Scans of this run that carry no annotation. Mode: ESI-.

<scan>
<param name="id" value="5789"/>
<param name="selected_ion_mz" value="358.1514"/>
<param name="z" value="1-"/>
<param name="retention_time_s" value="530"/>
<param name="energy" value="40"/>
<mass>59.013 60.974 166.032 184.042 231.273 298.130 301.770 301.812</mass>
<ab>100 24 23 70 19 52 47 50</ab>
</scan>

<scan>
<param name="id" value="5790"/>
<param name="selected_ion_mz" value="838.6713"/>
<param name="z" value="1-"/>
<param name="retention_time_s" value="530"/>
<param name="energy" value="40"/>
<mass>78.958 80.892 301.786 391.359 393.373 429.389 498.730 824.253 838.671</mass>
<ab>19 14 22 82 100 18 15 17 30</ab>
</scan>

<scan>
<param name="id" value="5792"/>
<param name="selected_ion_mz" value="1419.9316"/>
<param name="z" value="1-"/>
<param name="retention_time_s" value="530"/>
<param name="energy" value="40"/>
<mass>152.995 214.951 253.217 254.944 279.233 281.249 827.427 829.443 1419.931</mass>
<ab>27 3 60 5 27 23 4 3 100</ab>
</scan>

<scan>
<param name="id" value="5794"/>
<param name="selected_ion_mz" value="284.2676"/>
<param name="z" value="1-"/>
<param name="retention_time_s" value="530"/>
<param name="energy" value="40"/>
<mass>83.966 102.514 161.522 284.268</mass>
<ab>5 5 5 100</ab>
</scan>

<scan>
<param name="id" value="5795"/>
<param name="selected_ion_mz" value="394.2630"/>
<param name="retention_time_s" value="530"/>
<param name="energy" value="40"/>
<mass>59.013 60.692 61.788 61.987 301.806</mass>
<ab>23 20 24 100 34</ab>
</scan>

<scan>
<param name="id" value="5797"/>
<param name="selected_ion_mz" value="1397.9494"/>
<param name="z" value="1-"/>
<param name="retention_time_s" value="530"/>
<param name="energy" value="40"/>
<mass>96.969 152.995 253.217 279.233 281.249 389.210 407.220 415.226 417.240 643.435 669.451 671.467 697.482 1397.948</mass>
<ab>6 59 100 42 36 20 7 9 5 13 28 28 13 94</ab>
</scan>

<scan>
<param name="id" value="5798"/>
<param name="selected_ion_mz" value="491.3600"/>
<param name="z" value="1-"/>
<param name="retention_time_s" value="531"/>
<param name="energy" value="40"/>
<mass>60.210 126.717 160.616 160.939 201.313 266.445 301.806</mass>
<ab>15 15 15 18 16 15 100</ab>
</scan>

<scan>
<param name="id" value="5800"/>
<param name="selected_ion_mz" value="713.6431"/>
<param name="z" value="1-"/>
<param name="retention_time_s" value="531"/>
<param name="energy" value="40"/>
<mass>61.987 119.067 301.767 301.801 575.330</mass>
<ab>100 4 4 7 5</ab>
</scan>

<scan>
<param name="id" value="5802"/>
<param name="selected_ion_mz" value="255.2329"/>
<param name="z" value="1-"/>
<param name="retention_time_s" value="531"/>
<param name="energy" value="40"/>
<mass>255.233</mass>
<ab>100</ab>
</scan>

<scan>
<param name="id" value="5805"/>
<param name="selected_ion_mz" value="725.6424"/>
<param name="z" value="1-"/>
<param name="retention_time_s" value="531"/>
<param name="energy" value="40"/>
<mass>58.965 61.987 136.967 239.951 257.033 408.317 723.233</mass>
<ab>4 100 5 4 4 5 5</ab>
</scan>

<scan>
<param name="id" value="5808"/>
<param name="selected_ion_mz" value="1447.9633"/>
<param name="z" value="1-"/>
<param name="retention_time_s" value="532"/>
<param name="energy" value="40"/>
<mass>152.995 253.217 254.221 279.233 280.237 281.249 301.788 389.210 415.225 671.466 693.450 719.466 721.480 1447.958</mass>
<ab>44 48 6 33 5 37 7 9 5 9 7 7 4 100</ab>
</scan>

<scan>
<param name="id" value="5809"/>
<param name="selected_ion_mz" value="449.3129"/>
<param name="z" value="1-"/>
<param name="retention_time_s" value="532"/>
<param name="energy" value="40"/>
<mass>69.602 81.391 171.793 301.790</mass>
<ab>10 9 10 100</ab>
</scan>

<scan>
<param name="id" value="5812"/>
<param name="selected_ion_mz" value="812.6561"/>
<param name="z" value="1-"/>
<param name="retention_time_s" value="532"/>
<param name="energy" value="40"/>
<mass>78.958 140.011 301.796 318.777 365.342 393.372 812.652</mass>
<ab>28 10 40 9 100 80 31</ab>
</scan>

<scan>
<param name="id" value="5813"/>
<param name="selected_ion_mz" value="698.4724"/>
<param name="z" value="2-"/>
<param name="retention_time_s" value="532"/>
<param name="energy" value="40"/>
<mass>131.855 152.995 204.675 229.551 238.886 253.217 254.222 279.233 281.249 301.781 389.210 415.224 417.242</mass>
<ab>5 18 4 5 4 100 6 47 61 32 17 8 6</ab>
</scan>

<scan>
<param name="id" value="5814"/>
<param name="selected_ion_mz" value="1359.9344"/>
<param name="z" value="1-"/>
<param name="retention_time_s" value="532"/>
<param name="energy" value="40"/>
<mass>96.969 152.995 227.201 241.217 253.217 267.234 281.247 301.773 389.210 403.227 631.434 671.466 685.481 1359.933</mass>
<ab>5 45 20 8 52 20 19 13 9 6 12 17 5 100</ab>
</scan>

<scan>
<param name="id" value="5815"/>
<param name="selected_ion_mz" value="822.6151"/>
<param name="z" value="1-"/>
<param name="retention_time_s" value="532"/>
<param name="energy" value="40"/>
<mass>61.987 115.920 166.211 553.714</mass>
<ab>100 5 5 5</ab>
</scan>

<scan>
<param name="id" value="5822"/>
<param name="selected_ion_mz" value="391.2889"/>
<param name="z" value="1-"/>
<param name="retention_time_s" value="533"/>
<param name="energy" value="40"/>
<mass>59.013</mass>
<ab>100</ab>
</scan>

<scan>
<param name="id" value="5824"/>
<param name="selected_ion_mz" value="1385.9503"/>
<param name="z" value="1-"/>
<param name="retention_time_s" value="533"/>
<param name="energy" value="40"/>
<mass>96.968 152.995 253.217 253.248 267.234 281.249 301.791 389.212 403.226 643.435 657.450 671.469 685.486 1385.950</mass>
<ab>5 55 98 4 33 29 14 18 6 9 20 22 13 100</ab>
</scan>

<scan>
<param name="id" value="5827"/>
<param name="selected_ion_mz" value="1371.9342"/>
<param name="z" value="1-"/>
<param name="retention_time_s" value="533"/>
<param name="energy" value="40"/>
<mass>96.969 152.995 227.201 253.217 279.233 281.249 389.209 407.223 643.436 645.449 671.471 1371.932</mass>
<ab>6 59 13 100 8 32 15 7 24 4 25 81</ab>
</scan>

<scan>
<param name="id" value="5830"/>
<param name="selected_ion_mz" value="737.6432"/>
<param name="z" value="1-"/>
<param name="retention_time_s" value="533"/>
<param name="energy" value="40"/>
<mass>61.987 301.776</mass>
<ab>100 4</ab>
</scan>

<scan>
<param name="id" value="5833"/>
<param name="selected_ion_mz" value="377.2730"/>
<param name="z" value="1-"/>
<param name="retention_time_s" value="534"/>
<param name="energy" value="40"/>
<mass>50.206 184.207 301.803</mass>
<ab>29 37 100</ab>
</scan>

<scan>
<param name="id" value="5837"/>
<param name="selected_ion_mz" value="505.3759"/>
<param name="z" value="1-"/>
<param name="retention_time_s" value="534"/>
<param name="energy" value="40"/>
<mass>59.013 445.355</mass>
<ab>100 7</ab>
</scan>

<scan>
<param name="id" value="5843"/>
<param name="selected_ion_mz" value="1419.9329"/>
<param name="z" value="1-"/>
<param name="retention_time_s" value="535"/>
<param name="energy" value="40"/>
<mass>152.995 227.202 253.190 253.218 254.944 279.234 281.249 301.800 310.971 389.212 637.351 827.422 1282.708 1419.930</mass>
<ab>26 5 4 56 6 22 28 7 2 3 2 4 3 100</ab>
</scan>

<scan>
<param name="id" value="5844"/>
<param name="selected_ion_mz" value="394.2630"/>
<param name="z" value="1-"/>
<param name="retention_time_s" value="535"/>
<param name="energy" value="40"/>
<mass>59.013 61.987 62.893 76.898 257.895 301.805 326.650</mass>
<ab>30 100 18 16 17 69 18</ab>
</scan>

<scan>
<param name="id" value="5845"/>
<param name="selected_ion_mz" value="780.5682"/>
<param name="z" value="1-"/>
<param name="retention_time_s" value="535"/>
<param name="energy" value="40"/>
<mass>61.987 115.919 199.126 225.839 272.740 299.739</mass>
<ab>100 5 4 4 5 5</ab>
</scan>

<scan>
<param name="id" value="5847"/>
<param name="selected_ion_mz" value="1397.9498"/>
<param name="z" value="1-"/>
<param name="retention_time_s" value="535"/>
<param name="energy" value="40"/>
<mass>96.969 152.995 227.201 253.217 279.233 281.249 389.210 407.219 415.226 643.434 669.451 671.467 697.483 1397.948</mass>
<ab>6 59 8 87 34 42 19 6 8 11 26 26 12 100</ab>
</scan>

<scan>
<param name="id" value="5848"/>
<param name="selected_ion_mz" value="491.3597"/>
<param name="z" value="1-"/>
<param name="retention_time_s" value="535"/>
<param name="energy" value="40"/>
<mass>62.999 63.749 256.467 301.782 301.817</mass>
<ab>24 29 28 100 30</ab>
</scan>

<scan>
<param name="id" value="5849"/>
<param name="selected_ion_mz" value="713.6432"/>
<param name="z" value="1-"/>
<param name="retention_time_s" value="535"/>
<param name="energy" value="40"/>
<mass>61.987 301.797</mass>
<ab>100 13</ab>
</scan>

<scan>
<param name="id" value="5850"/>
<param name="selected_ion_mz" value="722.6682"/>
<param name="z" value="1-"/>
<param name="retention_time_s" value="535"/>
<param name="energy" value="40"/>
<mass>59.013 88.115 301.788 339.312 406.408 517.685 530.253 630.104 662.645</mass>
<ab>67 10 13 9 33 10 10 10 100</ab>
</scan>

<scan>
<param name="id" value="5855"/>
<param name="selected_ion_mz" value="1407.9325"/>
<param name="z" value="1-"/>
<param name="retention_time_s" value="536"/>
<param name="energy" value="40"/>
<mass>110.998 152.995 214.951 242.020 253.217 254.944 267.233 281.248 301.792 359.759 389.212 717.678 1407.932</mass>
<ab>3 31 4 3 62 5 30 24 3 3 4 3 100</ab>
</scan>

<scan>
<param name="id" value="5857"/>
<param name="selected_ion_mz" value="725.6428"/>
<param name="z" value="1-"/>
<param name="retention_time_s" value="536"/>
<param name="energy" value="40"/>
<mass>61.987</mass>
<ab>100</ab>
</scan>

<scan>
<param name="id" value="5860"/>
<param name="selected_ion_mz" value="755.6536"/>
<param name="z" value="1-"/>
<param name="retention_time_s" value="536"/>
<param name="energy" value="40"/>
<mass>61.987</mass>
<ab>100</ab>
</scan>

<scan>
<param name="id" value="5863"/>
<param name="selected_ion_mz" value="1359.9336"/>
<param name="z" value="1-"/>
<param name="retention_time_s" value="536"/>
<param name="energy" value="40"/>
<mass>152.995 227.201 241.217 253.217 267.234 281.248 301.807 363.198 389.209 403.227 617.420 631.436 671.467 1359.934</mass>
<ab>57 23 14 57 27 27 14 8 13 9 9 14 15 100</ab>
</scan>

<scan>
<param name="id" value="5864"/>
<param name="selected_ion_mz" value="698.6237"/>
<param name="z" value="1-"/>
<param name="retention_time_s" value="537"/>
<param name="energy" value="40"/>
<mass>78.047 221.919 253.215 281.248 301.810 433.758 510.899</mass>
<ab>44 57 82 78 100 52 51</ab>
</scan>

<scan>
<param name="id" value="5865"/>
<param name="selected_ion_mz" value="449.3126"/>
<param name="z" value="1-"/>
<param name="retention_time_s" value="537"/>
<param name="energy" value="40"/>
<mass>51.492 67.240 76.826 162.744 167.586 301.787 346.058</mass>
<ab>55 66 76 59 73 100 65</ab>
</scan>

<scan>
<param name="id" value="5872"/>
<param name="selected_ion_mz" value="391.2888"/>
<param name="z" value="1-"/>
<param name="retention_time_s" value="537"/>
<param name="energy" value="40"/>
<mass>59.013 301.812</mass>
<ab>100 4</ab>
</scan>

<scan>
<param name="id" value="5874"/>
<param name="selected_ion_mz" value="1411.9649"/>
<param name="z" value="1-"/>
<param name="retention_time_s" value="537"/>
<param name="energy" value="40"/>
<mass>152.995 253.218 267.233 279.233 281.248 301.773 301.815 389.211 657.456 671.468 683.466 685.488 697.487 1411.965</mass>
<ab>65 70 36 38 32 15 8 8 11 17 13 9 8 100</ab>
</scan>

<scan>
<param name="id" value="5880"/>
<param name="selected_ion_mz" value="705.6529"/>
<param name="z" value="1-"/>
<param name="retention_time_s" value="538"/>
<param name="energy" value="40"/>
<mass>59.013 61.987 301.778 301.809 317.184 621.922 645.534 662.643</mass>
<ab>100 52 47 46 45 46 58 60</ab>
</scan>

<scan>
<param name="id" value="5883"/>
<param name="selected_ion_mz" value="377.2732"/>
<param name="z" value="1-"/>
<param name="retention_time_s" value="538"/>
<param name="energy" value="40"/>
<mass>114.092 301.780 301.813 331.901</mass>
<ab>38 100 44 40</ab>
</scan>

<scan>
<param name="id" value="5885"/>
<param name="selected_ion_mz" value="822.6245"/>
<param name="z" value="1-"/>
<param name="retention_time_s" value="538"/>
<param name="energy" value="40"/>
<mass>61.987 115.920 158.974</mass>
<ab>100 67 17</ab>
</scan>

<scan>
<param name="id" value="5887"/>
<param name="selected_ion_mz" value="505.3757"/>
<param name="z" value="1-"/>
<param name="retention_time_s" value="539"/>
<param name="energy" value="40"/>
<mass>59.013 301.786 445.353</mass>
<ab>100 9 8</ab>
</scan>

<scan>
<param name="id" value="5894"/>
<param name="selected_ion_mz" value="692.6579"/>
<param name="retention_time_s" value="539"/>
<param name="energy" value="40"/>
<mass>253.216 267.236 281.250 301.782 365.379 385.311 692.660</mass>
<ab>13 14 13 14 23 9 100</ab>
</scan>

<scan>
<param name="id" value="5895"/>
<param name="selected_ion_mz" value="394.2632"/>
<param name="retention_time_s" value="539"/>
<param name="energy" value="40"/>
<mass>61.987 76.055 86.867 132.957 242.209 276.855 301.801 356.214</mass>
<ab>100 18 19 24 19 24 31 19</ab>
</scan>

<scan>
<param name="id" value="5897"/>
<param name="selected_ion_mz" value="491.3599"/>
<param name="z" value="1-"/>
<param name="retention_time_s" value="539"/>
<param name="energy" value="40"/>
<mass>222.757 301.798 367.948 482.406</mass>
<ab>11 100 12 11</ab>
</scan>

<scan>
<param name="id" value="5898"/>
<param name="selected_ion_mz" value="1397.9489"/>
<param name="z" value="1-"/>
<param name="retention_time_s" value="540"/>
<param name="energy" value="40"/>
<mass>96.968 152.995 227.201 253.217 279.232 281.249 301.792 389.211 417.242 643.437 669.450 671.466 697.487 1397.949</mass>
<ab>7 53 6 66 18 43 19 11 7 7 16 23 9 100</ab>
</scan>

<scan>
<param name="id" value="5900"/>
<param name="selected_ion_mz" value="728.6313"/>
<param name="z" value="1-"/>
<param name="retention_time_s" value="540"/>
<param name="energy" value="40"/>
<mass>61.001 61.987 64.901 301.786</mass>
<ab>14 100 15 18</ab>
</scan>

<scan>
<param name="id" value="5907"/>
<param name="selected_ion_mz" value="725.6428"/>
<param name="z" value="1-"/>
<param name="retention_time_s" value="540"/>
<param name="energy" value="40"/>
<mass>61.987</mass>
<ab>100</ab>
</scan>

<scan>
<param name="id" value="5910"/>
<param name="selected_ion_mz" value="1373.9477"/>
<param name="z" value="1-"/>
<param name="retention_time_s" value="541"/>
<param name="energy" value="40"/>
<mass>96.968 152.995 227.202 253.217 254.220 281.249 363.195 389.210 407.218 417.243 617.423 645.450 671.466 1373.948</mass>
<ab>5 61 62 71 6 63 6 7 4 6 4 31 26 100</ab>
</scan>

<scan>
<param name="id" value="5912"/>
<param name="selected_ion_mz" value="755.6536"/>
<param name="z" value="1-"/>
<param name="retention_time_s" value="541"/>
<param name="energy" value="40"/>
<mass>61.987 301.798</mass>
<ab>100 8</ab>
</scan>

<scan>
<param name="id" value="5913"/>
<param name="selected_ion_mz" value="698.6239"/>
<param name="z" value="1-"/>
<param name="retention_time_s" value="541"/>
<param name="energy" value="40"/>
<mass>71.599 77.250 116.060 173.289 209.628 215.417 260.848 301.795</mass>
<ab>20 23 20 22 21 20 18 100</ab>
</scan>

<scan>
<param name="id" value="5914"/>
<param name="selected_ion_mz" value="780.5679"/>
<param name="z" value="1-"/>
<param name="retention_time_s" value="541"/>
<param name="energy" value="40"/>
<mass>61.987 301.786 339.606</mass>
<ab>100 10 4</ab>
</scan>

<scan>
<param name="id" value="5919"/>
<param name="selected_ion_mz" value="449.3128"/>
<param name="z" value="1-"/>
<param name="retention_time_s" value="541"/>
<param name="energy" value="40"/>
<mass>160.885 160.925 175.210 243.806 301.793 353.991</mass>
<ab>63 69 76 75 100 84</ab>
</scan>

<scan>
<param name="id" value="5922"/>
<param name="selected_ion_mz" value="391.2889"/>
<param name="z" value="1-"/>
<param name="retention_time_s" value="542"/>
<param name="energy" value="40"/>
<mass>59.013 301.772</mass>
<ab>100 5</ab>
</scan>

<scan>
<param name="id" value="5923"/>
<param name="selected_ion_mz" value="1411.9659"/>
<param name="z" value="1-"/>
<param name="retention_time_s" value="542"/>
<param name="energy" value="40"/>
<mass>152.995 253.217 267.233 279.233 281.249 301.778 389.209 657.453 669.454 671.469 683.465 685.481 697.484 1411.963</mass>
<ab>71 66 42 38 35 8 13 12 14 16 15 11 13 100</ab>
</scan>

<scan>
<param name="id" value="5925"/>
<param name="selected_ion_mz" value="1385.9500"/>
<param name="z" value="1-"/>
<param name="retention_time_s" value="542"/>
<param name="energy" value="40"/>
<mass>96.969 152.995 227.202 253.218 267.233 279.234 281.248 301.797 389.212 643.439 657.454 671.465 685.485 1385.946</mass>
<ab>6 70 9 80 43 7 37 9 15 14 17 24 8 100</ab>
</scan>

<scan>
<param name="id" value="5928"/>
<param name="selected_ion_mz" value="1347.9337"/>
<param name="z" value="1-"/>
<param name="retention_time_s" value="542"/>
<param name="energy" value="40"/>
<mass>96.968 152.995 227.202 253.218 255.233 281.248 301.764 301.806 363.193 617.419 645.450 671.470 673.476 1347.932</mass>
<ab>9 59 72 26 38 44 7 25 10 12 37 6 9 100</ab>
</scan>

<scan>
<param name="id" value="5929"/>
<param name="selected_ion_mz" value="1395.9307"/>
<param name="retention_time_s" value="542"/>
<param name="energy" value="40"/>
<mass>152.995 155.101 155.116 214.952 227.202 253.217 254.943 255.233 281.249 301.775 301.817 803.427 829.446 1395.931</mass>
<ab>19 3 3 2 25 34 4 3 35 8 3 4 4 100</ab>
</scan>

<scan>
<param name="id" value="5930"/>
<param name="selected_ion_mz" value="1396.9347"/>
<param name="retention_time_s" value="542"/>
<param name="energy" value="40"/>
<mass>134.984 152.995 227.201 227.227 228.205 253.217 254.221 254.945 281.249 282.252 301.793 803.434 830.432 1396.935</mass>
<ab>2 25 28 3 6 32 8 3 28 9 5 3 3 100</ab>
</scan>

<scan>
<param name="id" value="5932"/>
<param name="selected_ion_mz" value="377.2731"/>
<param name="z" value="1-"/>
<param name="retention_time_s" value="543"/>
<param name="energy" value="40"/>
<mass>57.890 192.836 278.295 301.788 326.690</mass>
<ab>10 12 10 100 13</ab>
</scan>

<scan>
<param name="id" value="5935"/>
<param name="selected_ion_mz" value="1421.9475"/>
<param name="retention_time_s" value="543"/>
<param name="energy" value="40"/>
<mass>152.995 157.991 253.217 254.943 281.249 829.441 1421.947</mass>
<ab>27 3 70 4 39 13 100</ab>
</scan>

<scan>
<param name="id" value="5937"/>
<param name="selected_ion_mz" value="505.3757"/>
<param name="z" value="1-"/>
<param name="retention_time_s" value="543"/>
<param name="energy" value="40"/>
<mass>59.013 301.794 445.354</mass>
<ab>100 5 7</ab>
</scan>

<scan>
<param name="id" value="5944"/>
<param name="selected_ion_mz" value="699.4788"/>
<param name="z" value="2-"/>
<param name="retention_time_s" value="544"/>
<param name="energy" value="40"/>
<mass>152.995 253.217 254.221 281.249 281.283 282.252 389.212 417.240 699.479 1117.717</mass>
<ab>20 77 5 100 6 6 19 15 6 6</ab>
</scan>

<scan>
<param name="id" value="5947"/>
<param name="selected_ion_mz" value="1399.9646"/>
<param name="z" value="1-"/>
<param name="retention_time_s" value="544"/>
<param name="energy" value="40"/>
<mass>96.968 152.995 253.217 281.249 389.210 407.220 417.241 671.467 727.492 807.459 1399.963</mass>
<ab>6 50 100 53 20 6 7 61 5 6 86</ab>
</scan>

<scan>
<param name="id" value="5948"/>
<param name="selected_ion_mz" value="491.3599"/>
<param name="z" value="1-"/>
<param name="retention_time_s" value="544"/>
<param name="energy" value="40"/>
<mass>87.907 92.083 168.828 251.244 301.770 301.812</mass>
<ab>33 40 30 38 100 97</ab>
</scan>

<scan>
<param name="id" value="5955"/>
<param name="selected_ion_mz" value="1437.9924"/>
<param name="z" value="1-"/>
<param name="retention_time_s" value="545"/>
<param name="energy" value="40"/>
<mass>152.995 253.217 267.233 279.233 281.248 305.250 389.211 415.229 657.459 671.469 683.469 685.488 695.471 697.486</mass>
<ab>80 100 50 43 65 15 17 9 8 16 13 13 14 13</ab>
</scan>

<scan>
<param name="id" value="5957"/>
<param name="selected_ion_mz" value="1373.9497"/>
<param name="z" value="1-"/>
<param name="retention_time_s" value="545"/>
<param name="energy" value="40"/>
<mass>96.968 152.995 227.201 253.217 255.233 281.249 363.194 389.210 417.242 617.420 645.450 671.466 699.497 1373.947</mass>
<ab>7 60 44 63 9 57 9 12 9 5 32 31 7 100</ab>
</scan>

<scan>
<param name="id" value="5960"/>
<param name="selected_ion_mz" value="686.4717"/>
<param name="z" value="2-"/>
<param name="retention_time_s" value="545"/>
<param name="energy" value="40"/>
<mass>152.995 227.201 228.204 253.217 255.233 281.249 282.252 301.802 363.191 389.211 417.244 554.345 784.140 921.405</mass>
<ab>20 43 6 62 6 100 13 6 6 10 15 7 6 6</ab>
</scan>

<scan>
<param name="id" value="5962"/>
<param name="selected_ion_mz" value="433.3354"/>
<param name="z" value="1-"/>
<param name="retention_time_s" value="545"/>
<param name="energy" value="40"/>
<mass>59.013 108.335 109.245 126.358 126.611 155.615 301.797 367.561</mass>
<ab>100 13 13 13 15 15 27 16</ab>
</scan>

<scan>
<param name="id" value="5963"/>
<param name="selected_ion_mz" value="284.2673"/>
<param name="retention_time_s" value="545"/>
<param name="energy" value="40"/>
<mass>54.495 54.765 58.501 60.763 71.310 79.129 94.776 107.454 121.308 188.283 248.590 284.268</mass>
<ab>5 5 5 5 6 5 5 6 6 5 6 100</ab>
</scan>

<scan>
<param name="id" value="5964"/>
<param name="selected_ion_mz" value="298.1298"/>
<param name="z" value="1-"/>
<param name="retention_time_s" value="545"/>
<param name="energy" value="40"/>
<mass>60.974 104.121 106.099 116.131 164.016 166.032 184.043 298.127</mass>
<ab>41 5 5 5 8 13 100 7</ab>
</scan>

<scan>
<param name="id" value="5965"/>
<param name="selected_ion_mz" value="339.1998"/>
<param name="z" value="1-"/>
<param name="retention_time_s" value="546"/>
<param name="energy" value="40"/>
<mass>73.026 183.011 301.790 330.859 339.200</mass>
<ab>5 41 6 4 100</ab>
</scan>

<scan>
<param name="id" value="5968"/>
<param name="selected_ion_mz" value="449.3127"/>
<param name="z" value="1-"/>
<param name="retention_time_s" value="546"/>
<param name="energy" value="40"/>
<mass>51.982 78.037 249.988 301.772 301.807 340.747</mass>
<ab>48 51 59 92 100 55</ab>
</scan>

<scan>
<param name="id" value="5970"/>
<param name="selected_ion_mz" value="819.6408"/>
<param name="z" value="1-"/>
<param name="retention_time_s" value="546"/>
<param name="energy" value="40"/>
<mass>106.113 248.273 249.862 301.795 323.724 627.522 759.621</mass>
<ab>15 18 14 30 16 100 46</ab>
</scan>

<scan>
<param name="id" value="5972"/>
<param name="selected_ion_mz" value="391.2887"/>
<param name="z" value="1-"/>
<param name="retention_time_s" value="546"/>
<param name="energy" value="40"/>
<mass>59.013 301.767 301.811</mass>
<ab>100 4 6</ab>
</scan>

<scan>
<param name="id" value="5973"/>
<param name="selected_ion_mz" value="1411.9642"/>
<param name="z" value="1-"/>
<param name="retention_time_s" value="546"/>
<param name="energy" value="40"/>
<mass>152.995 253.218 267.233 279.233 281.250 301.771 301.810 469.220 669.453 671.457 683.472 697.482 1349.635 1411.951</mass>
<ab>65 61 27 26 45 11 13 8 10 11 13 11 8 100</ab>
</scan>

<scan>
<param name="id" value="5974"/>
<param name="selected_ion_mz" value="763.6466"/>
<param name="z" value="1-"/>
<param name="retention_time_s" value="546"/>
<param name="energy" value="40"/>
<mass>59.013 63.026 204.017 301.769 301.808 398.849 418.220 627.525 717.579</mass>
<ab>100 5 6 12 13 5 6 9 7</ab>
</scan>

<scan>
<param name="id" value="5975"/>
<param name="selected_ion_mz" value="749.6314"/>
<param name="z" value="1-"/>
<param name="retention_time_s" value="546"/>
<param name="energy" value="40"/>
<mass>75.790 132.316 152.526 301.810</mass>
<ab>63 65 63 100</ab>
</scan>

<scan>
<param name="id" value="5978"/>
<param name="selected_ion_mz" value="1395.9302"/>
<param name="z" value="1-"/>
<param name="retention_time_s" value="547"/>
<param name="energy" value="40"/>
<mass>152.995 155.101 155.114 227.202 253.217 254.945 255.234 281.248 286.771 301.779 324.794 803.423 829.454 1395.931</mass>
<ab>22 4 2 17 33 4 6 31 2 2 2 4 5 100</ab>
</scan>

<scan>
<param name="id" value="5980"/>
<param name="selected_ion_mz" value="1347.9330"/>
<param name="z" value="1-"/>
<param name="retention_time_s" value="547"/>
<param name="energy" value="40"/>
<mass>96.969 152.995 208.967 227.201 253.217 255.234 281.248 301.793 363.194 512.713 617.422 645.452 673.480 1347.931</mass>
<ab>9 67 8 68 39 47 42 15 10 9 12 30 21 100</ab>
</scan>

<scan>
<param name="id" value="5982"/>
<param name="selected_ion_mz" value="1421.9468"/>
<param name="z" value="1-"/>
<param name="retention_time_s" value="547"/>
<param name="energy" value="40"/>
<mass>152.995 157.991 253.217 254.944 281.249 301.798 829.442 1421.947</mass>
<ab>24 4 63 4 42 4 7 100</ab>
</scan>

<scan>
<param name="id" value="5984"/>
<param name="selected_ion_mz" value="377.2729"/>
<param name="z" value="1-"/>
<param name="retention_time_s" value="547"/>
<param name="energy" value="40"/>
<mass>69.932 90.061 292.308 301.772 301.811 312.133 364.040</mass>
<ab>50 41 50 96 100 43 50</ab>
</scan>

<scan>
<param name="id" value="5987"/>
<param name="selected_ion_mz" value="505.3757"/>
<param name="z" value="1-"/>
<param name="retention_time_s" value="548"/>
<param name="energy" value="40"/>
<mass>59.013 445.353</mass>
<ab>100 7</ab>
</scan>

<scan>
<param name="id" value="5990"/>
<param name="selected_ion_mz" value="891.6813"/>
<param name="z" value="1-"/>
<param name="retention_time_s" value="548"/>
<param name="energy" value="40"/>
<mass>64.043 301.809 669.839 699.563 741.608 831.648</mass>
<ab>41 50 47 74 100 87</ab>
</scan>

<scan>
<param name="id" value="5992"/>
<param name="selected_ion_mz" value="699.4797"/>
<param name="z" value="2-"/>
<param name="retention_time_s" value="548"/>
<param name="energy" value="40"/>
<mass>152.995 253.217 254.220 281.249 282.252 389.210 417.242 1117.718</mass>
<ab>18 79 5 100 9 17 11 5</ab>
</scan>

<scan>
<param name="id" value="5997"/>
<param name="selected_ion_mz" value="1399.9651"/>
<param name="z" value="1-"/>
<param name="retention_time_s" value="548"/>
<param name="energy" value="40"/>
<mass>96.968 152.995 253.217 281.249 389.210 407.220 417.241 643.436 671.467 699.498 727.493 807.459 1399.964</mass>
<ab>5 51 92 58 21 6 10 8 62 8 5 6 100</ab>
</scan>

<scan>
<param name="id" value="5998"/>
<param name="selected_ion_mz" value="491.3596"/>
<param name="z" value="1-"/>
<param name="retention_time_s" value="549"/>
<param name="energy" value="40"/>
<mass>190.171 228.118 297.825 301.773 301.817 353.289</mass>
<ab>25 18 18 100 62 20</ab>
</scan>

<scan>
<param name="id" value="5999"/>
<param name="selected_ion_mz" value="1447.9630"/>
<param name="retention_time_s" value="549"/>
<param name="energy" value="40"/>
<mass>152.995 160.884 253.190 253.217 253.245 254.944 279.233 281.248 301.777 301.818 310.971 829.445 855.466 1447.962</mass>
<ab>25 4 3 35 3 4 29 36 7 4 3 5 6 100</ab>
</scan>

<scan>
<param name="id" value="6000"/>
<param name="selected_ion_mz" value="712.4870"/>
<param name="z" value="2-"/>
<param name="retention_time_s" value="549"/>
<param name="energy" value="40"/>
<mass>117.288 152.995 253.217 279.234 281.248 282.253 301.785 334.862 389.209 415.225 417.242 905.409 928.997 1143.730</mass>
<ab>5 20 40 35 100 9 7 4 7 8 8 5 4 8</ab>
</scan>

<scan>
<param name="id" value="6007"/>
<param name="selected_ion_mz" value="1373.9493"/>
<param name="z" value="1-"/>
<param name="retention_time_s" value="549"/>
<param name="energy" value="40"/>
<mass>96.968 152.995 227.201 253.217 255.233 281.249 363.194 389.210 417.242 617.422 645.451 671.467 673.485 1373.948</mass>
<ab>7 58 43 65 15 63 7 12 9 6 27 26 6 100</ab>
</scan>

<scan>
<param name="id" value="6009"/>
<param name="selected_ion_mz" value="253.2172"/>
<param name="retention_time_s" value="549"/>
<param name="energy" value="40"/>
<mass>51.972 253.217</mass>
<ab>1 100</ab>
</scan>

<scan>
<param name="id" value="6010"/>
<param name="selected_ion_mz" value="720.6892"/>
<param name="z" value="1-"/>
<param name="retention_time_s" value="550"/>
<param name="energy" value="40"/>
<mass>59.013 107.904 301.806 407.388 493.768 527.552 614.475 625.478 635.723</mass>
<ab>100 5 7 5 5 5 7 5 6</ab>
</scan>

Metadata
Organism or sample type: Homo sapiens
Acquired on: Thermo Q Exactive HF hybrid Orbitrap
This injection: material: A549 cells; treatment: mock infection (DMEM only); time: 4 days; strain: A549
Dataset: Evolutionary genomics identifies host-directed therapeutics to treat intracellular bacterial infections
